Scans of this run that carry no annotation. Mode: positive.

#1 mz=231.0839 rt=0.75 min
231.084 100
139.112 8
217.144 8
121.101 6
199.059 5
95.086 4
97.065 4
135.117 4
107.086 4
131.086 3
84.960 3
82.946 3
149.096 3
140.071 3
185.132 3
152.133 2

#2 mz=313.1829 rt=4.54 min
313.186 100
141.037 34
295.176 30
111.027 26
81.070 25
145.101 25
157.032 23
95.086 23
97.011 23
133.101 22
119.086 22
107.086 22
89.060 21
93.070 21
131.086 20
105.070 20
109.102 18
123.117 18
121.101 17
113.042 16
109.065 15
159.117 15

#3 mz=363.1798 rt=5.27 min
363.184 100
345.172 28
327.160 18
345.133 16
299.165 16
317.140 12
281.154 11
299.128 11
145.101 11
157.101 10
93.070 10
285.149 10
239.144 10
257.153 10
173.096 10
105.070 9
271.133 9
109.065 9
119.086 9
171.116 9
135.081 9
225.127 9

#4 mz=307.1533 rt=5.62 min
307.152 100
145.101 23
289.143 22
243.137 16
261.147 14
159.117 13
187.112 12
173.096 12
271.133 11
119.086 11
271.168 11
201.127 11
107.086 11
171.117 10
109.065 10
157.101 10
123.081 10
161.096 10
173.132 9
219.101 9
189.127 9
289.178 9

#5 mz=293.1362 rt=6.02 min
293.136 100
275.128 10
275.164 10
229.123 9
247.132 8
159.117 7
136.039 7
107.086 6
123.081 6
201.127 6
145.101 6
257.154 6
187.112 6
119.086 6
105.070 5
173.096 5
173.132 5
109.065 5
121.101 5
131.086 5
135.081 5
229.158 5

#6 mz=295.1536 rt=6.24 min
295.152 100
277.144 32
231.138 26
259.135 21
121.101 21
249.149 18
119.086 18
217.122 17
189.127 17
147.117 17
145.101 17
107.086 16
171.117 16
95.086 16
123.081 15
105.070 14
109.065 14
93.070 14
235.131 14
133.101 14
161.096 13
175.112 13

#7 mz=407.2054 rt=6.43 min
407.205 100
200.895 35
389.198 32
93.070 21
371.186 20
325.180 19
107.086 19
157.101 18
389.157 17
119.980 17
95.050 16
119.086 16
95.086 15
145.101 15
109.065 14
105.070 14
213.128 14
123.081 13
343.158 13
343.191 13
133.101 13
81.071 12

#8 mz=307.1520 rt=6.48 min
307.152 100
289.143 16
289.180 16
243.138 15
271.169 10
261.149 10
151.075 10
153.091 10
107.086 9
145.101 9
201.128 8
119.086 8
159.117 8
95.086 8
171.117 7
135.080 7
109.065 7
189.127 7
133.101 7
187.112 7
215.143 7
81.070 7

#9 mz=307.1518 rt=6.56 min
307.152 100
289.180 10
151.075 10
289.144 8
95.086 6
243.138 6
261.149 6
189.127 6
271.170 6
107.086 6
81.071 6
145.101 5
109.102 5
149.096 5
159.117 5
119.086 5
201.128 5
123.081 4
171.117 4
231.138 4
133.101 4
121.101 4

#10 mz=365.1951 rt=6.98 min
365.193 100
347.185 31
329.174 23
301.179 20
107.086 16
159.117 16
119.086 16
145.101 14
133.101 14
283.169 14
171.117 13
121.101 13
95.050 13
93.070 12
347.147 12
95.086 12
161.096 12
109.065 12
157.101 11
81.070 11
123.081 11
185.132 11

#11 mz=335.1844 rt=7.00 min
335.183 100
317.175 26
271.169 18
299.164 17
289.179 16
131.118 15
317.138 12
119.086 12
107.086 11
289.143 10
171.117 10
271.133 10
93.070 10
159.117 10
133.101 10
267.243 10
257.154 10
157.101 10
105.070 9
145.101 9
95.086 9
147.117 9

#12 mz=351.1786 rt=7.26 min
351.177 100
333.169 12
109.101 8
287.164 8
315.158 8
107.086 6
333.205 6
95.086 6
145.101 6
133.101 5
119.086 5
305.174 5
159.117 5
171.117 5
121.101 5
81.070 5
93.070 5
269.153 4
259.169 4
315.195 4
123.081 4
161.096 4

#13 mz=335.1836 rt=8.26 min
335.183 100
317.175 17
271.169 11
95.086 10
107.086 10
317.211 9
81.070 9
109.102 9
133.101 8
159.117 8
119.086 8
123.081 8
289.180 8
145.101 8
121.101 7
271.121 7
157.101 7
299.164 7
105.070 7
93.070 7
173.133 7
95.050 6

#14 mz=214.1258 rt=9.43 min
102.001 100
214.126 43

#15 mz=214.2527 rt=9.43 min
102.001 100
214.253 25

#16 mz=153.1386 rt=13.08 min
89.002 100
153.138 96
117.960 43
112.018 28
135.970 23
98.008 22
101.011 16
140.975 11
79.997 9
100.015 8
88.005 6
118.967 6
111.969 5
130.017 5

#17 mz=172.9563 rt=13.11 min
150.014 100
122.019 85
132.004 45
149.940 28
99.004 17
131.930 15
90.904 15
145.035 5
104.009 5

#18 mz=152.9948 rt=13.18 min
111.969 100
89.002 81
117.960 31
98.008 28
88.953 24
129.979 23
112.018 18
100.015 18
135.970 14
88.005 12
101.012 11
115.964 7
140.975 7
79.997 6
130.017 5
152.995 5
118.968 4

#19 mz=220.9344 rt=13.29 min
90.977 100
161.096 26
165.055 21
179.106 20
175.112 8
203.107 6
133.101 5
198.019 5

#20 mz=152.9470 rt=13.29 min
111.969 100
89.003 37
88.953 24
129.979 21
117.960 14
130.017 9
100.015 8
98.008 6
107.086 6
135.970 6
102.022 5
93.070 5
112.018 5
88.005 5

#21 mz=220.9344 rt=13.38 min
90.977 100
161.096 18
165.055 17
179.107 16
175.112 7
203.106 6

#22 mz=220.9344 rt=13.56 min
90.977 100
161.096 20
165.055 15
179.107 12
175.112 6
203.106 5

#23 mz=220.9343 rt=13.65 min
90.977 100
161.096 18
165.055 15
179.106 15
203.108 6
175.112 6

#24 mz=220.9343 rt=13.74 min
90.977 100
161.096 19
165.055 15
179.107 14
175.112 6
203.106 5

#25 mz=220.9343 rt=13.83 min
90.977 100
161.096 19
165.055 16
179.107 13
175.111 7
203.106 6

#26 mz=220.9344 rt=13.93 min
90.977 100
161.096 22
179.106 15
165.055 14
175.112 6
203.106 6
137.060 4

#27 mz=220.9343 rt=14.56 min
90.977 100
161.096 19
165.055 15
179.107 13
175.112 6
137.060 4

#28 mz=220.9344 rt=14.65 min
90.977 100
161.096 16
165.055 16
179.107 11
175.112 6
203.107 5
137.060 4

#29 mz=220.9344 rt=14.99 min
90.977 100
161.096 18
165.054 15
179.107 12
203.106 4

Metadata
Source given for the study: environmental samples
MS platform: Q Exactive
Run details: material: seawater extracted on PPL resin; dose: 1 ng; treatment: xenobiotic mix spike; time: 20 h; setting: coastal seawater pier; storage ph: 7
Data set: Ocean Xenobiotoc PPL Extraction Efficiency Experiment
Repository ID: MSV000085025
